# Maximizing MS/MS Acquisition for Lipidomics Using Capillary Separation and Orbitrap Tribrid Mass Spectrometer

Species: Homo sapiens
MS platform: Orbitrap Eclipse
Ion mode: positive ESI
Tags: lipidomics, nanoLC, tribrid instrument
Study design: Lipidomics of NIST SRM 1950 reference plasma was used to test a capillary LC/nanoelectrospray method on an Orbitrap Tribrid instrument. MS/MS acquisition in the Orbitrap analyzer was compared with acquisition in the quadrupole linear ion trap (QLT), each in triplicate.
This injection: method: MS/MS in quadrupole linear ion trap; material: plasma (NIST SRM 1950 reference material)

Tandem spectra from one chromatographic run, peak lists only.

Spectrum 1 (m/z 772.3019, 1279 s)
mid [4 to 15%] | 83.0290
high [15 to 50%] | 69.0551	221.1240	225.0851	268.2940	294.3110	298.9400	534.1561
top [over 50%] | 184.0520	490.0001

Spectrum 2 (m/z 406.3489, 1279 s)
mid [4 to 15%] | 56.9860	239.1600	295.2451	314.9460
high [15 to 50%] | 314.3680	351.1680
top [over 50%] | 315.3810

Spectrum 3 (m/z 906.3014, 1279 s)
high [15 to 50%] | 81.0340	198.1451	221.1001	238.9901	284.9480	299.0130
top [over 50%] | 184.0090	355.0951	358.9561	429.0790

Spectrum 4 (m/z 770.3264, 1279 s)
high [15 to 50%] | 184.0470
top [over 50%] | 314.3581

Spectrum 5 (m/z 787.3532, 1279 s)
mid [4 to 15%] | 85.8980	266.1360
high [15 to 50%] | 185.1470	770.3450
top [over 50%] | 184.0381	314.3151

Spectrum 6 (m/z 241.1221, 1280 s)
mid [4 to 15%] | 88.0491	185.0961
high [15 to 50%] | 57.9660	186.0390
top [over 50%] | 57.0451

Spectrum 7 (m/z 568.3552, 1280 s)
mid [4 to 15%] | 311.2950	439.2711	495.3020
high [15 to 50%] | 123.0660
top [over 50%] | 368.3810

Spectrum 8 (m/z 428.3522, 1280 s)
high [15 to 50%] | 164.9530	187.0340	188.0621	205.1500
top [over 50%] | 203.1360	204.1131	328.3531	358.9651	373.2080	411.3590

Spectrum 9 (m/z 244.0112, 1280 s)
mid [4 to 15%] | 56.9771	68.9491	141.0321	188.0310	215.9361	226.2100
high [15 to 50%] | 72.9130	159.9080
top [over 50%] | 54.9941	83.0321

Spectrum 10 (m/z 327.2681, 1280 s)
mid [4 to 15%] | 71.0250	177.0760
high [15 to 50%] | 56.9860	152.9410	174.9780	215.0460	233.0331	250.9910
top [over 50%] | 99.0120	271.1891

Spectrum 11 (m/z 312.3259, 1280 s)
high [15 to 50%] | 59.8941	71.0370	72.9320	221.1121	224.9261	225.9901	238.9150
top [over 50%] | 56.9940	222.0491	240.0570

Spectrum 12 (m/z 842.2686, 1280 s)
high [15 to 50%] | 80.9380	119.0950	184.0360	228.1751	616.2890	616.9771	617.3530	655.9840
top [over 50%] | 615.9520	657.0930

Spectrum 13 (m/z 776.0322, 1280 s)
high [15 to 50%] | 355.0540	426.8890	468.6520	468.9871	475.9241	514.8140	542.8441	578.9301	716.0010
top [over 50%] | 510.9680

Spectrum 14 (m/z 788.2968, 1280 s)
mid [4 to 15%] | 83.0870	123.1431	268.0820	293.2350
high [15 to 50%] | 81.1121	109.1161	184.0540	267.2730
top [over 50%] | 310.2840	311.2591

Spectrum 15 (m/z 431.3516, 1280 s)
mid [4 to 15%] | 69.0060	221.1720	413.3611
high [15 to 50%] | 71.0450	151.0081	165.0230	207.1460	361.0610
top [over 50%] | 167.0600	431.3581

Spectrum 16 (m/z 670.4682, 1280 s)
high [15 to 50%] | 90.9700	111.1140	128.9710	239.1230	284.9731	385.4700	653.2900	653.5930
top [over 50%] | 184.0680	355.0560

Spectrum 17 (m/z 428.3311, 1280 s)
mid [4 to 15%] | 56.9221
high [15 to 50%] | 71.0451	139.1230	140.0380	185.1180	186.1521	187.0110	327.2711
top [over 50%] | 203.1210	204.0700

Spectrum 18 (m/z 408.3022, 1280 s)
mid [4 to 15%] | 57.0691	295.1211	351.2220
high [15 to 50%] | 314.3100
top [over 50%] | 315.2891

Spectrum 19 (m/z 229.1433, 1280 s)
mid [4 to 15%] | 54.9590	56.9950	95.0320	108.0540	114.0431	115.0140	151.1150	211.1240
high [15 to 50%] | 69.0090
top [over 50%] | 100.0981

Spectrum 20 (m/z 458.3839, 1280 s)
mid [4 to 15%] | 165.0680	315.1850
high [15 to 50%] | 109.1320	153.0650	181.0040	199.1111	308.2820	402.2061
top [over 50%] | 127.0940	203.0390

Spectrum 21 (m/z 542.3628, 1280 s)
mid [4 to 15%] | 85.0000	104.1300	227.0690	429.3270	483.2100	485.3410
high [15 to 50%] | 430.2940
top [over 50%] | 486.3900

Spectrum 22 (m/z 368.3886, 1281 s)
mid [4 to 15%] | 56.9010	297.1091	350.2010
high [15 to 50%] | 197.0760	198.0230	312.2090
top [over 50%] | 101.0520	102.0770	311.3890	353.2260

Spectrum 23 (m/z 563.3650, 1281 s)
mid [4 to 15%] | 395.2250
high [15 to 50%] | 507.3410
top [over 50%] | 451.3741

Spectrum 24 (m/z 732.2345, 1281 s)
high [15 to 50%] | 66.9511	81.0870	83.0471	95.0630	109.1151	122.9681	210.2540	236.1430
top [over 50%] | 184.0480	254.1680

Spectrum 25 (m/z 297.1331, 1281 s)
high [15 to 50%] | 185.0611	241.1050
top [over 50%] | 56.9940

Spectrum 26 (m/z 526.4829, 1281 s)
mid [4 to 15%] | 359.1641
high [15 to 50%] | 415.2640
top [over 50%] | 471.3321

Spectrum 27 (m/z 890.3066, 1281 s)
high [15 to 50%] | 82.9340	269.3390	312.3770
top [over 50%] | 268.2511	294.1941	311.2461	589.8491	590.2280	634.1641	872.3170

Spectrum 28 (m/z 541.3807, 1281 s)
mid [4 to 15%] | 104.0560	227.0580	430.2210	483.2751	485.3210
top [over 50%] | 486.3711

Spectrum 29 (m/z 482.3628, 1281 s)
mid [4 to 15%] | 56.9130	89.0510	132.9990	177.0580	184.0011	283.1251	341.2830	422.3470
high [15 to 50%] | 104.1350
top [over 50%] | 74.0471

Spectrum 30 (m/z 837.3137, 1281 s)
high [15 to 50%] | 97.0461	126.0700	191.2000	298.9400	430.2650	489.9271	490.3120
top [over 50%] | 95.0980	184.0370	269.2411

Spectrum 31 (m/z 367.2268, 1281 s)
mid [4 to 15%] | 59.0060	237.1100	283.1851	293.1490	339.2150
high [15 to 50%] | 56.9931	255.1420	311.1810	349.2290
top [over 50%] | 197.0921

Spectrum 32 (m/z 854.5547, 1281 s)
mid [4 to 15%] | 73.0190	299.0800	300.9320	355.1641	358.0270	359.0140	361.0320
high [15 to 50%] | 356.0860	357.0840
top [over 50%] | 184.0990

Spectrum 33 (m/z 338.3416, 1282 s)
high [15 to 50%] | 69.0390	69.9871	71.0320	83.0200	84.0471	97.0780
top [over 50%] | 56.9470	102.0540	283.2690	284.2661

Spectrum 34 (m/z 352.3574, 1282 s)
high [15 to 50%] | 185.0560	297.1980
top [over 50%] | 56.9791	241.0480

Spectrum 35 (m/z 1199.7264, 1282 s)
mid [4 to 15%] | 186.1600	282.1080	654.6830
high [15 to 50%] | 126.0011	203.9250	204.2570	474.5261
top [over 50%] | 236.2270	264.2390	492.5450

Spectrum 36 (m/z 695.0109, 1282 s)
mid [4 to 15%] | 119.0320	483.8640
high [15 to 50%] | 385.9640	427.7900	469.8560	527.0240	586.0590	636.0251
top [over 50%] | 511.9540	553.9280

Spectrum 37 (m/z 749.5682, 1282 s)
mid [4 to 15%] | 123.1280	182.0601	184.0610	311.2251	394.3380	475.7690	520.1090	625.5060	689.5630
top [over 50%] | 368.3610

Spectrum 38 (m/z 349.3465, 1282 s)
high [15 to 50%] | 54.9900	81.0610	85.0710	109.0520
top [over 50%] | 56.8911	69.0501	71.0270	83.0880	97.0030	146.9910

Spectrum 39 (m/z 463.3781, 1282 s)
mid [4 to 15%] | 149.0530	341.9580	403.3110
high [15 to 50%] | 91.0830	177.0990	358.9760	430.0220	445.4410
top [over 50%] | 360.0221	407.3460

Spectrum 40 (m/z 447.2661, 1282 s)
mid [4 to 15%] | 72.9871	91.0620	370.3930
high [15 to 50%] | 166.9260	360.9871	412.3340
top [over 50%] | 57.0250	71.0431	85.0701	148.9800

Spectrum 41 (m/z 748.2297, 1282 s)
mid [4 to 15%] | 126.1210	266.0741	564.6291	689.4780
high [15 to 50%] | 184.1661	565.4470	730.3140
top [over 50%] | 224.2240	476.1210	520.0421

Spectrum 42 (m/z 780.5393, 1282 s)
mid [4 to 15%] | 86.1060	186.1910	598.5161
high [15 to 50%] | 185.0820
top [over 50%] | 184.0941

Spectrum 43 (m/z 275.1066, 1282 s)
high [15 to 50%] | 56.9580	95.0171	109.0240	149.1220	163.0711	201.0111	257.1841
top [over 50%] | 105.0350	123.0780	197.0310

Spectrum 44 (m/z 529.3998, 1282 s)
mid [4 to 15%] | 86.0530	473.3470
high [15 to 50%] | 511.4580
top [over 50%] | 104.1161	184.0690

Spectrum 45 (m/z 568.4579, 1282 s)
mid [4 to 15%] | 184.0900	311.3210
high [15 to 50%] | 123.0711
top [over 50%] | 368.4131	568.4610

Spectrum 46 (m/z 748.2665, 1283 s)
high [15 to 50%] | 83.0091	140.1690	689.5000
top [over 50%] | 184.0830	224.2070	475.9300	476.2451	519.8170	520.2280	565.5920

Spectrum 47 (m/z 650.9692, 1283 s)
mid [4 to 15%] | 354.8370	382.9951
high [15 to 50%] | 382.6600	424.9450	481.8040	524.0990	582.8970
top [over 50%] | 466.8990	508.9160	551.0000

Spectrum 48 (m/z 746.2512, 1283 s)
mid [4 to 15%] | 69.0011	83.0810	238.2840	520.1561
high [15 to 50%] | 95.0890	109.0790	282.2550	475.9810
top [over 50%] | 184.0851	264.3010

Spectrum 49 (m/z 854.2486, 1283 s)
high [15 to 50%] | 72.9420	301.0041	355.2150	356.1050	357.9620	359.0360	360.9420	431.0760
top [over 50%] | 184.1021	357.0260

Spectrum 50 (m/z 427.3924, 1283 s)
mid [4 to 15%] | 57.0201	71.1040	121.1161
high [15 to 50%] | 139.1100	185.1360
top [over 50%] | 203.1320

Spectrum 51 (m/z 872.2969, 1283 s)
mid [4 to 15%] | 97.0560	124.8460	182.1541	268.1650	294.0981	397.0101	436.9411
high [15 to 50%] | 315.3381	634.1050
top [over 50%] | 590.0080

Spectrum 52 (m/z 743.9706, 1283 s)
high [15 to 50%] | 412.7380	427.8620	454.9290	511.7550	512.2040	578.7360	620.8281	621.2870
top [over 50%] | 496.8000	538.8931

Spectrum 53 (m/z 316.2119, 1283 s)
high [15 to 50%] | 55.0191	57.0140	80.9211	102.1150	123.1140	139.1401	140.0910	176.0760	227.1071
top [over 50%] | 216.1261

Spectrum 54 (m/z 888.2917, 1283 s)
mid [4 to 15%] | 81.0060	109.0831	142.1471	293.2190	474.9561	736.6841
high [15 to 50%] | 127.1240	310.6660
top [over 50%] | 310.3000	311.2520

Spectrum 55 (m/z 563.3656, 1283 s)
mid [4 to 15%] | 210.9991	231.0210	452.2810	508.3290
top [over 50%] | 314.2870

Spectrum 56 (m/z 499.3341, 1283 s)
mid [4 to 15%] | 331.0900
high [15 to 50%] | 387.2140
top [over 50%] | 443.2650

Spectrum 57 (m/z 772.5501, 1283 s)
mid [4 to 15%] | 224.9621	238.9320	239.9621	489.9610
high [15 to 50%] | 185.0070
top [over 50%] | 183.9641

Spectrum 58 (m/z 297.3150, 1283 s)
mid [4 to 15%] | 227.0530
high [15 to 50%] | 185.0081	241.1281
top [over 50%] | 56.9621

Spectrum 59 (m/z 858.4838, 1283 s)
mid [4 to 15%] | 260.0250	413.0660	426.9160	598.6040
high [15 to 50%] | 133.0500	236.9980	800.6600
top [over 50%] | 119.0971	184.1490	427.3080

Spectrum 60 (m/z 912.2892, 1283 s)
high [15 to 50%] | 405.3330	523.9850	667.5780	742.3070	786.6310
top [over 50%] | 104.0301	183.9950	592.9960	641.9330	894.8460
